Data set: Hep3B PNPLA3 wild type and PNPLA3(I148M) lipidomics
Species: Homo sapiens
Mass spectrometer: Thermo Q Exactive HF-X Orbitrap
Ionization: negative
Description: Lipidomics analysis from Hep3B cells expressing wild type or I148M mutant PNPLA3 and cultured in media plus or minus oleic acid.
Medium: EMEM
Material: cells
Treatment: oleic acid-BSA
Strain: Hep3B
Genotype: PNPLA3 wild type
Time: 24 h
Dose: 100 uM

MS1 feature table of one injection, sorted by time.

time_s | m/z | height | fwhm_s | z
884 | 1249.8153 | 1.8e5 | 8 | 1
884 | 829.6053 | 9.9e4 | 21 | -
885 | 1032.7214 | 2.6e5 | 11 | 1
886 | 884.6388 | 2.5e5 | 24 | 1
886 | 624.5577 | 2.3e5 | 9 | 1
886 | 692.5450 | 2.0e5 | 10 | 1
886 | 732.5549 | 1.4e5 | 9 | 1
886 | 882.6237 | 1.3e5 | 16 | 1
886 | 680.5452 | 8.4e4 | 6 | 1
886 | 986.7160 | 4.9e4 | 8 | 1
887 | 876.6249 | 1.5e5 | 8 | 1
887 | 612.5576 | 9.6e4 | 7 | 1
887 | 1305.8404 | 6.7e4 | 7 | 1
888 | 743.5435 | 5.1e4 | 27 | -
888 | 1100.7071 | 4.0e4 | 5 | -
890 | 803.5896 | 1.3e5 | 5 | -
890 | 750.5862 | 5.9e4 | 6 | 1
890 | 650.5172 | 4.5e4 | 27 | -
891 | 1002.7106 | 1.0e5 | 6 | 1
891 | 1173.7992 | 5.2e4 | 9 | 1
891 | 224.8800 | 4.8e4 | 14 | -
891 | 528.4697 | 4.5e4 | 26 | -
891 | 724.5713 | 4.5e4 | 5 | -
892 | 1095.8537 | 2.3e5 | 12 | -
892 | 1219.8045 | 1.1e5 | 7 | 1
892 | 407.1688 | 1.0e5 | 14 | -
892 | 778.6369 | 9.9e4 | 34 | -
892 | 685.5059 | 4.8e4 | 20 | 1
892 | 218.8776 | 4.3e4 | 15 | -
892 | 595.3251 | 4.1e4 | 18 | -
893 | 676.5890 | 2.1e5 | 7 | 1
893 | 744.5823 | 1.2e5 | 5 | -
893 | 811.5822 | 9.6e4 | 35 | -
893 | 1308.7362 | 6.9e4 | 7 | 1
893 | 867.5941 | 6.7e4 | 12 | -
893 | 629.4434 | 4.6e4 | 25 | 1
893 | 1330.7221 | 4.3e4 | 6 | 1
894 | 1132.7718 | 3.0e5 | 7 | 1
894 | 815.6044 | 2.4e5 | 35 | -
894 | 1314.7522 | 2.0e5 | 7 | 1
894 | 1168.7508 | 1.5e5 | 7 | 1
894 | 649.5140 | 1.1e5 | 33 | -
894 | 1382.7389 | 7.9e4 | 7 | 1
894 | 1195.7696 | 7.2e4 | 8 | 1
894 | 657.4748 | 6.7e4 | 26 | 1
894 | 1075.8844 | 4.9e4 | 29 | 1
894 | 221.8785 | 4.9e4 | 16 | -
894 | 234.9292 | 4.6e4 | 33 | -
895 | 1096.8568 | 1.9e5 | 10 | -
895 | 777.6347 | 1.7e5 | 34 | -
895 | 222.8779 | 1.2e5 | 21 | -
895 | 742.6324 | 7.2e4 | 27 | -
895 | 1262.7377 | 5.3e4 | 7 | 1
895 | 1038.6777 | 5.0e4 | 8 | 1
895 | 1236.7373 | 4.1e4 | 4 | -
896 | 866.5900 | 1.2e5 | 11 | -
896 | 300.0964 | 1.1e5 | 32 | 1
896 | 219.8783 | 7.8e4 | 21 | -
897 | 875.6864 | 1.2e5 | 13 | 1
897 | 860.5897 | 5.5e4 | 19 | -
897 | 1006.7044 | 4.4e4 | 16 | -
897 | 782.5711 | 3.8e4 | 10 | 1
898 | 805.6438 | 2.4e5 | 15 | 1
898 | 840.6574 | 2.1e5 | 6 | 1
898 | 706.5989 | 4.7e4 | 6 | -
899 | 872.6839 | 2.2e5 | 7 | 1
899 | 820.6079 | 8.4e4 | 16 | 1
899 | 774.5877 | 7.4e4 | 6 | 1
899 | 906.5457 | 5.4e4 | 11 | 1
899 | 314.1122 | 4.4e4 | 30 | -
899 | 230.9313 | 4.4e4 | 24 | -
899 | 940.6719 | 4.0e4 | 6 | -
899 | 297.0591 | 4.0e4 | 16 | -
899 | 387.1026 | 3.7e4 | 28 | -
900 | 1482.9048 | 2.7e5 | 6 | 1
900 | 838.5587 | 1.6e5 | 8 | 1
900 | 866.6303 | 6.4e4 | 19 | -
900 | 1162.7394 | 4.7e4 | 14 | -
900 | 1381.8569 | 2.7e5 | 7 | 1
901 | 1449.8453 | 5.6e4 | 6 | 1
901 | 718.5611 | 5.4e4 | 5 | -
902 | 1161.7354 | 7.6e4 | 15 | -
903 | 783.6378 | 8.9e4 | 18 | -
903 | 870.5628 | 6.9e4 | 8 | 1
903 | 751.5155 | 6.3e4 | 7 | -
903 | 1047.6231 | 4.0e4 | 16 | -
904 | 911.6483 | 2.6e5 | 17 | 1
904 | 794.6118 | 1.5e5 | 5 | 1
905 | 726.6256 | 2.2e5 | 5 | 1
905 | 784.5869 | 1.9e5 | 14 | 1
905 | 650.5733 | 1.6e5 | 6 | 1
905 | 1194.7745 | 1.5e5 | 6 | 1
905 | 680.6199 | 1.2e5 | 5 | 1
905 | 1347.8113 | 6.2e4 | 5 | 1
905 | 215.1286 | 4.6e4 | 15 | -
906 | 613.5050 | 2.0e5 | 5 | 1
906 | 297.2435 | 7.1e4 | 12 | -
906 | 979.6353 | 6.4e4 | 19 | 1
906 | 745.5631 | 5.1e4 | 8 | -
906 | 692.5842 | 4.4e4 | 5 | -
907 | 1106.7561 | 1.8e5 | 6 | 1
907 | 1234.0436 | 1.1e5 | 5 | 1
907 | 248.9484 | 9.5e4 | 13 | -
907 | 283.2644 | 8.7e4 | 9 | -
907 | 629.4920 | 8.7e4 | 6 | 1
907 | 255.2328 | 7.8e4 | 8 | -
907 | 513.4515 | 6.3e4 | 13 | -
907 | 707.5079 | 5.0e4 | 5 | -
907 | 682.5983 | 4.9e4 | 5 | -
907 | 1356.7243 | 4.8e4 | 5 | -
907 | 474.2862 | 4.6e4 | 15 | -
907 | 309.1711 | 4.5e4 | 13 | -
907 | 471.4043 | 4.2e4 | 12 | -
907 | 457.3887 | 4.2e4 | 15 | -
907 | 257.2121 | 4.2e4 | 19 | -
907 | 412.3880 | 3.9e4 | 11 | -
907 | 567.5361 | 3.7e4 | 19 | -
908 | 683.5282 | 3.8e5 | 7 | 1
908 | 232.9864 | 3.3e5 | 13 | -
908 | 228.9055 | 3.0e5 | 35 | -
908 | 481.3323 | 2.8e5 | 12 | -
908 | 731.6224 | 2.0e5 | 11 | -
908 | 482.4660 | 1.9e5 | 11 | -
908 | 250.9644 | 1.7e5 | 12 | -
908 | 277.1445 | 1.5e5 | 10 | -
908 | 551.5412 | 1.1e5 | 11 | 1
908 | 1288.7366 | 1.0e5 | 7 | 1
908 | 565.5567 | 1.0e5 | 10 | 1
908 | 221.1544 | 1.0e5 | 14 | -
908 | 211.0972 | 7.7e4 | 12 | -
908 | 204.9701 | 7.2e4 | 12 | -
908 | 739.5548 | 6.4e4 | 5 | -
908 | 706.6000 | 5.7e4 | 5 | -
908 | 761.6055 | 5.7e4 | 13 | -
908 | 527.3378 | 5.6e4 | 13 | -
908 | 488.8934 | 5.4e4 | 9 | -
908 | 521.4937 | 5.4e4 | 9 | -
908 | 281.2487 | 5.1e4 | 10 | -
908 | 420.9058 | 5.0e4 | 7 | -
908 | 243.1962 | 4.8e4 | 10 | -
908 | 248.9406 | 4.8e4 | 10 | -
908 | 576.8637 | 4.6e4 | 7 | -
908 | 329.2333 | 4.4e4 | 22 | -
909 | 425.4000 | 2.1e5 | 10 | -
909 | 395.3894 | 2.1e5 | 6 | 1
909 | 1260.0585 | 1.6e5 | 5 | 1
909 | 537.5253 | 1.6e5 | 12 | 1
909 | 248.9450 | 1.2e5 | 13 | -
909 | 846.6694 | 1.1e5 | 9 | -
909 | 511.4733 | 9.4e4 | 17 | 1
909 | 249.0358 | 8.9e4 | 11 | -
909 | 409.3112 | 8.0e4 | 13 | -
909 | 483.4420 | 8.0e4 | 12 | 1
909 | 1142.7336 | 7.9e4 | 6 | 1
909 | 311.2229 | 7.8e4 | 12 | -
909 | 404.9293 | 7.5e4 | 8 | -
909 | 715.5525 | 7.1e4 | 4 | -
909 | 508.8758 | 6.8e4 | 9 | -
909 | 465.4310 | 6.4e4 | 11 | -
909 | 315.2540 | 6.3e4 | 14 | -
909 | 1204.7923 | 6.2e4 | 9 | 1
909 | 210.8837 | 6.1e4 | 13 | -
909 | 1007.8978 | 5.9e4 | 13 | -
909 | 784.6432 | 5.7e4 | 19 | -
909 | 306.9190 | 5.6e4 | 11 | -
909 | 402.9847 | 5.6e4 | 11 | -
909 | 285.2071 | 5.2e4 | 13 | -
909 | 383.3531 | 5.1e4 | 12 | -
909 | 285.9087 | 4.6e4 | 15 | -
909 | 398.9120 | 4.6e4 | 9 | -
909 | 247.8192 | 4.2e4 | 12 | -
909 | 334.9973 | 4.1e4 | 9 | -
909 | 466.8993 | 4.0e4 | 7 | -
909 | 326.1876 | 4.0e4 | 36 | -
909 | 356.9239 | 3.9e4 | 12 | -
910 | 509.4939 | 3.2e5 | 11 | 1
910 | 655.5079 | 2.7e5 | 7 | 1
910 | 523.5094 | 1.9e5 | 12 | 1
910 | 304.9139 | 1.7e5 | 11 | -
910 | 362.9414 | 1.6e5 | 9 | -
910 | 368.9616 | 1.6e5 | 12 | -
910 | 236.1052 | 1.5e5 | 13 | -
910 | 814.6424 | 1.1e5 | 10 | 1
910 | 288.9366 | 9.2e4 | 9 | -
910 | 440.8886 | 7.8e4 | 10 | 2
910 | 372.9014 | 7.6e4 | 9 | -
910 | 332.9219 | 7.2e4 | 9 | -
910 | 773.6417 | 6.4e4 | 11 | 1
910 | 394.8920 | 5.6e4 | 10 | -
910 | 1289.8446 | 5.5e4 | 7 | -
910 | 797.4119 | 5.4e4 | 5 | -
910 | 250.1090 | 5.3e4 | 12 | -
910 | 462.8801 | 5.1e4 | 10 | -
910 | 541.4833 | 4.6e4 | 13 | -
910 | 355.3220 | 4.5e4 | 9 | -
910 | 795.4118 | 4.4e4 | 5 | -
910 | 212.8815 | 4.3e4 | 12 | -
910 | 543.4995 | 4.0e4 | 9 | -
910 | 424.9113 | 3.9e4 | 8 | -
910 | 228.9634 | 3.9e4 | 10 | -
